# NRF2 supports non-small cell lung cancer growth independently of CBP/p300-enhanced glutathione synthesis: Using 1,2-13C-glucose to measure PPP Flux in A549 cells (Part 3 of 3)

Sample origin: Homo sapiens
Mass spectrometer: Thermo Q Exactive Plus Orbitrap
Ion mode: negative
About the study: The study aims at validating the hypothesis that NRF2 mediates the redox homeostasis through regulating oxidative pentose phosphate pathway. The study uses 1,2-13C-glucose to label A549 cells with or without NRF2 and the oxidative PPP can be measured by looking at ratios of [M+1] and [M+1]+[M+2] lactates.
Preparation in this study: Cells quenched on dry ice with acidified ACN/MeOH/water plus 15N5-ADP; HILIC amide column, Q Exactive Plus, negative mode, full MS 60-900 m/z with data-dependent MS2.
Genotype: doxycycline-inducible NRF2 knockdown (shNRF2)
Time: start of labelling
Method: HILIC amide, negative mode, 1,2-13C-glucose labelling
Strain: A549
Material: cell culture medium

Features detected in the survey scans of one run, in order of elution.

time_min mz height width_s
3.36 141.070 1.1e5 6
3.37 310.902 2.6e5 19
3.37 248.986 2.5e5 2
3.37 311.020 2.3e5 15
3.37 310.036 5.6e5 49
3.37 121.040 3.0e5 12
3.37 116.886 2.7e5 2
3.37 125.899 2.5e5 5
3.37 116.923 2.3e5 4
3.37 216.899 1.0e5 8
3.37 370.869 1.0e5 6
3.38 248.847 2.1e5 5
3.38 313.931 1.2e6 37
3.38 159.938 5.4e5 73
3.38 169.877 4.6e5 104
3.38 116.034 1.2e5 7
3.39 217.011 2.3e5 3
3.39 127.000 1.7e6 2
3.39 123.901 6.3e5 37
3.40 234.921 1.1e5 11
3.40 114.933 1.6e6 3
3.40 116.969 2.3e5 2
3.40 62.003 1.9e5 2
3.41 99.924 3.8e5 4
3.41 60.019 2.6e5 4
3.41 284.920 1.0e5 5
3.41 234.958 9.4e4 32
3.42 116.887 2.1e5 2
3.42 61.972 2.0e5 2
3.42 140.963 1.3e5 2
3.42 248.963 2.7e5 5
3.42 391.908 2.5e5 11
3.42 60.001 1.4e5 2
3.42 148.043 3.3e5 6
3.42 116.923 2.3e5 5
3.43 314.930 6.0e5 35
3.43 91.029 5.4e5 6
3.43 187.097 5.3e5 3
3.43 116.968 2.4e5 2
3.43 125.899 2.3e5 4
3.43 292.891 1.9e5 23
3.43 347.044 1.5e5 4
3.43 134.046 1.1e6 2
3.43 167.877 5.3e5 107
3.43 249.101 2.2e5 5
3.43 121.040 2.2e5 3
3.43 62.003 2.0e5 3
3.43 60.031 1.7e5 2
3.43 217.106 9.4e4 5
3.44 273.883 5.8e5 49
3.44 398.124 2.6e5 8
3.44 233.924 1.7e5 12
3.44 355.978 1.5e5 14
3.44 112.998 9.6e4 13
3.45 119.946 1.3e5 8
3.45 124.006 4.8e5 2
3.45 125.899 2.0e5 1
3.45 99.924 3.6e5 2
3.45 248.846 2.3e5 4
3.45 248.986 2.3e5 3
3.46 374.992 4.1e5 36
3.46 174.992 3.1e5 20
3.46 116.923 2.3e5 6
3.46 141.010 1.8e5 6
3.46 249.103 1.7e5 2
3.47 114.933 1.6e6 4
3.47 218.006 1.1e6 65
3.47 115.030 3.6e5 1
3.47 125.899 2.4e5 3
3.47 179.037 1.6e6 18
3.47 82.029 1.9e5 78
3.47 216.900 1.0e5 6
3.47 347.545 1.0e5 5
3.48 100.003 1.5e5 39
3.48 160.937 1.0e5 15
3.48 284.991 1.9e5 25
3.48 171.873 1.9e5 75
3.49 115.030 1.4e6 1
3.49 216.030 2.6e5 10
3.49 202.025 1.6e5 8
3.50 121.041 3.1e5 2
3.50 129.018 1.5e5 10
3.50 95.980 1.4e5 2
3.50 283.029 1.2e5 15
3.50 60.019 3.0e5 4
3.50 271.095 1.9e5 6
3.50 180.066 9.7e4 4
3.51 242.052 7.4e5 7
3.51 245.062 5.4e5 7
3.51 140.963 1.9e5 1
3.51 248.849 1.7e5 1
3.51 91.030 1.2e6 3
3.51 116.888 1.6e5 2
3.51 60.001 1.4e5 2
3.52 114.933 1.3e6 1
3.52 201.025 1.2e6 59
3.52 222.076 1.1e6 7
3.52 123.901 7.3e5 24
3.52 246.063 2.2e5 6
3.52 246.121 2.2e5 6
3.52 116.968 2.2e5 4
3.52 219.044 1.5e5 5
3.52 463.012 1.2e5 3
3.52 244.066 1.2e5 5
3.52 217.106 1.1e5 4
3.52 250.099 9.4e4 7
3.52 116.071 1.2e6 6
3.52 141.069 2.3e5 3
3.52 60.031 1.9e5 4
3.52 105.018 1.9e5 27
3.52 185.093 1.6e5 6
3.52 149.944 1.3e5 12
3.52 159.942 1.1e5 20
3.53 181.071 7.5e5 5
3.53 75.007 3.4e5 23
3.53 217.048 3.0e5 5
3.53 124.065 2.8e5 6
3.53 141.010 2.2e5 5
3.53 143.034 1.5e5 7
3.53 216.992 1.0e5 4
3.53 133.049 9.7e4 6
3.53 300.996 9.6e4 6
3.53 366.994 9.4e4 7
3.53 114.933 1.5e6 5
3.53 134.046 1.1e6 10
3.53 60.019 2.8e5 1
3.53 221.070 1.3e5 6
3.53 456.996 1.2e5 36
3.53 87.007 3.3e5 7
3.53 117.048 1.5e5 5
3.53 298.142 1.4e5 3
3.54 248.846 1.9e5 3
3.54 395.049 1.2e5 5
3.54 280.988 1.2e6 7
3.54 255.063 1.4e5 6
3.54 117.074 9.9e4 5
3.55 179.055 7.3e5 5
3.55 120.037 3.3e5 7
3.55 113.023 2.7e5 7
3.55 86.032 2.0e5 6
3.55 62.984 1.2e5 9
3.55 121.041 5.1e5 5
3.55 227.068 3.7e5 6
3.55 125.899 3.0e5 3
3.55 224.068 3.0e5 5
3.55 150.048 2.2e5 5
3.55 116.923 2.2e5 7
3.55 240.100 1.7e5 4
3.55 87.035 1.6e5 5
3.55 128.009 1.0e5 10
3.56 91.030 1.6e6 3
3.56 73.019 1.0e6 6
3.56 215.032 8.7e5 6
3.56 114.055 6.7e5 4
3.56 97.019 1.8e5 6
3.56 114.027 1.7e5 5
3.56 249.102 1.3e5 2
3.56 278.981 1.0e5 7
3.56 145.041 1.1e6 6
3.56 101.023 1.0e6 6
3.56 71.013 8.8e5 6
3.56 103.030 6.1e5 5
3.56 133.041 4.3e5 6
3.56 151.051 1.7e5 5
3.56 239.077 1.6e5 6
3.56 281.988 1.5e5 2
3.56 72.016 1.2e5 4
3.56 282.986 1.1e5 3
3.56 149.045 1.0e5 14
3.56 161.045 2.1e5 8
3.56 132.037 2.0e5 5
3.57 186.099 9.0e5 6
3.57 127.030 1.5e5 6
3.57 248.089 1.4e5 7
3.57 249.096 1.0e6 7
3.57 224.073 3.5e5 7
3.57 141.070 2.2e5 3
3.57 63.991 1.7e5 38
3.57 248.843 1.5e5 1
3.57 223.073 1.4e5 5
3.57 92.042 1.3e5 5
3.57 93.048 1.2e5 6
3.57 347.545 9.7e4 7
3.58 179.037 1.6e6 1
3.58 85.003 2.0e5 4
3.58 263.985 1.3e5 7
3.58 143.070 3.3e5 93
3.58 286.025 1.5e5 3
3.58 127.896 1.5e5 16
3.59 220.996 4.1e5 63
3.59 116.923 2.2e5 4
3.60 201.535 1.6e5 5
3.60 193.014 1.0e5 11
3.61 99.924 3.7e5 9
3.61 125.899 2.5e5 4
3.61 203.023 1.8e5 32
3.61 288.909 1.1e5 8
3.61 60.019 2.9e5 1
3.61 68.013 1.5e5 5
3.62 116.923 2.2e5 7
3.62 238.950 1.4e5 11
3.62 216.992 1.1e5 4
3.62 381.009 2.2e5 23
3.62 391.909 1.5e5 10
3.62 128.003 1.2e5 19
3.62 131.070 1.1e5 9
3.63 114.933 1.5e6 5
3.63 141.021 2.6e5 18
3.63 368.871 1.7e5 16
3.63 201.906 1.0e5 5
3.63 370.869 9.6e4 15
3.63 392.908 1.3e5 11
3.63 157.993 1.2e5 1
3.63 226.876 9.9e4 3
3.64 171.065 6.1e5 3
3.64 342.062 6.3e5 4
3.64 99.924 3.1e5 1
3.64 173.081 2.8e5 6
3.64 286.912 2.5e5 17
3.64 116.968 2.4e5 4
3.64 249.100 1.9e5 5
3.64 119.946 1.7e5 11
3.64 127.075 1.2e5 5
3.64 217.106 1.0e5 5
3.65 141.070 2.7e5 5
3.65 76.969 1.0e5 6
3.65 125.899 2.3e5 5
3.65 292.891 2.0e5 8
3.65 234.921 1.4e5 6
3.65 418.105 1.2e5 8
3.66 134.046 1.0e6 2
3.66 311.296 1.1e5 2
3.66 301.035 9.9e4 1
3.66 155.070 9.5e4 8
3.67 156.944 2.9e5 45
3.67 209.934 1.3e5 17
3.67 216.900 9.5e4 9
3.68 124.000 7.2e5 29
3.68 99.924 3.9e5 3
3.68 60.019 2.5e5 1
3.68 387.026 1.1e5 13
3.69 134.046 1.1e6 1
3.69 219.007 2.4e5 62
3.69 159.029 1.5e5 3
3.70 232.924 9.5e5 18
3.70 116.886 2.6e5 4
3.70 248.846 1.9e5 5
3.70 60.001 1.8e5 4
3.70 121.028 7.8e5 64
3.70 292.946 3.4e5 17
3.70 284.056 2.4e5 3
3.70 446.100 1.5e5 9
3.71 363.057 2.6e5 6
3.71 116.923 2.3e5 3
3.71 154.994 1.9e5 2
3.72 216.992 1.0e5 7
3.72 134.046 1.1e6 9
3.72 217.107 1.1e5 5
3.72 276.716 9.9e4 3
3.72 166.022 3.0e5 27
3.72 60.031 1.7e5 2
3.72 448.079 1.4e5 3
3.72 363.558 1.3e5 7
3.73 116.923 2.7e5 5
3.73 114.933 1.6e6 3
3.73 125.899 2.0e5 3
3.74 355.065 1.6e5 7
3.74 116.887 2.2e5 3
3.74 234.958 1.5e5 24
3.74 181.013 1.1e5 5
3.75 141.022 2.9e5 15
3.75 217.011 2.3e5 6
3.75 248.986 2.2e5 4
3.75 148.969 1.0e5 3
3.75 94.979 9.0e5 63
3.75 173.045 8.9e5 5
3.75 141.070 2.8e5 5
3.75 116.968 2.7e5 5
3.75 159.065 2.1e5 9
3.75 125.899 2.0e5 3
3.75 249.100 1.9e5 5
3.76 415.076 3.9e5 5
3.77 300.010 1.2e5 4
3.77 103.955 1.1e5 8
3.77 401.078 3.5e5 8
3.78 188.056 3.0e5 4
3.78 114.933 1.7e6 3
3.78 116.886 2.6e5 3
3.78 141.021 2.4e5 4
3.78 140.962 2.3e5 3
3.78 224.877 1.9e5 16
3.78 365.061 9.7e4 3
3.79 463.013 1.5e5 4
3.79 540.105 1.2e5 2
3.79 99.924 3.5e5 3
3.79 116.923 2.4e5 9
3.79 152.985 1.2e5 3
3.79 130.956 1.1e5 29
3.79 127.039 1.1e5 3
3.79 350.569 1.0e5 4
3.80 125.899 2.2e5 3
3.80 135.019 1.6e5 4
3.80 321.064 1.9e5 5
3.80 116.968 2.7e5 3
3.80 141.070 2.2e5 3
3.80 248.986 2.1e5 3
3.80 187.061 1.7e5 9
3.80 249.101 1.7e5 2
3.80 401.580 1.4e5 7
3.80 217.107 9.4e4 3
3.81 234.029 1.1e5 4
3.81 141.022 2.2e5 16
3.81 350.067 2.0e5 4
3.81 101.060 1.4e5 18
3.81 269.549 1.3e5 7
3.82 72.992 4.4e5 31
3.82 197.154 1.2e5 1
3.83 73.028 1.0e6 2
3.83 248.960 2.2e5 4
3.83 141.010 2.1e5 7
3.83 327.057 1.7e5 24
3.83 248.847 2.0e5 6
3.84 145.050 1.1e6 8
3.84 299.056 4.0e5 6
3.84 125.899 2.4e5 3
3.84 425.049 1.1e5 5
3.84 115.003 2.9e5 37
3.84 248.986 2.0e5 2
3.85 73.028 1.7e6 1
3.85 114.019 1.3e5 2
3.85 201.996 1.2e5 2
3.85 380.105 1.6e5 3
3.85 284.920 1.5e5 5
3.85 216.944 3.5e5 3
3.85 136.891 2.9e5 3
3.85 61.019 1.7e5 2
3.85 314.030 1.5e5 2
3.85 456.092 1.4e5 4
3.85 290.985 1.4e5 3
3.85 328.071 1.4e5 6
3.85 238.081 1.1e5 3
3.86 298.102 8.7e5 3
3.86 99.007 7.6e5 3
3.86 198.088 4.0e5 2
3.86 302.055 2.1e5 5
3.86 249.100 1.8e5 3
3.86 363.096 1.6e5 3
3.86 484.142 1.2e5 2
3.86 468.042 1.2e5 2
3.86 279.095 1.1e6 2
3.86 134.046 9.4e5 1
3.86 390.064 9.0e5 2
3.86 301.077 8.5e5 3
3.86 134.894 7.6e5 8
3.86 154.098 6.8e5 2
3.86 433.205 6.0e5 1
3.86 217.096 4.6e5 2
3.86 172.108 3.6e5 2
3.86 432.111 3.2e5 2
3.86 455.188 3.0e5 2
3.86 348.043 2.5e5 7
3.86 248.986 2.2e5 2
3.86 135.029 1.7e5 10
3.86 165.021 1.4e5 8
3.86 332.019 1.2e5 2
3.86 127.050 1.2e5 3
3.86 303.013 1.2e5 5
3.87 278.001 8.2e5 13
3.87 330.032 5.0e5 6
3.87 398.124 3.7e5 4
3.87 374.088 3.7e5 2
3.87 161.045 3.7e5 10
3.87 402.085 1.8e5 8
3.87 420.073 1.6e5 8
3.87 247.990 1.5e5 6
3.87 364.727 1.4e5 10
3.87 300.060 1.0e5 5
3.87 99.925 4.0e5 4
3.87 425.124 2.4e5 4
3.87 355.978 1.8e5 13
3.87 354.086 1.3e5 5
3.87 175.060 1.3e5 5
3.87 369.097 1.3e5 4
3.87 135.894 1.0e5 6
3.87 252.979 9.6e4 12
3.88 99.007 4.5e5 1
3.88 388.088 2.3e5 4
3.88 327.087 2.1e5 3
3.88 203.056 1.0e5 8
3.88 116.923 2.4e5 3
3.88 248.847 1.7e5 5
3.88 298.060 1.1e5 5
3.89 273.883 7.1e5 27
3.89 116.887 2.8e5 3
3.89 392.908 1.3e5 13
3.89 99.019 1.1e5 17
3.89 127.000 1.6e6 6
3.89 131.034 6.7e5 3
3.89 350.861 4.7e5 28
3.89 311.020 4.4e5 10
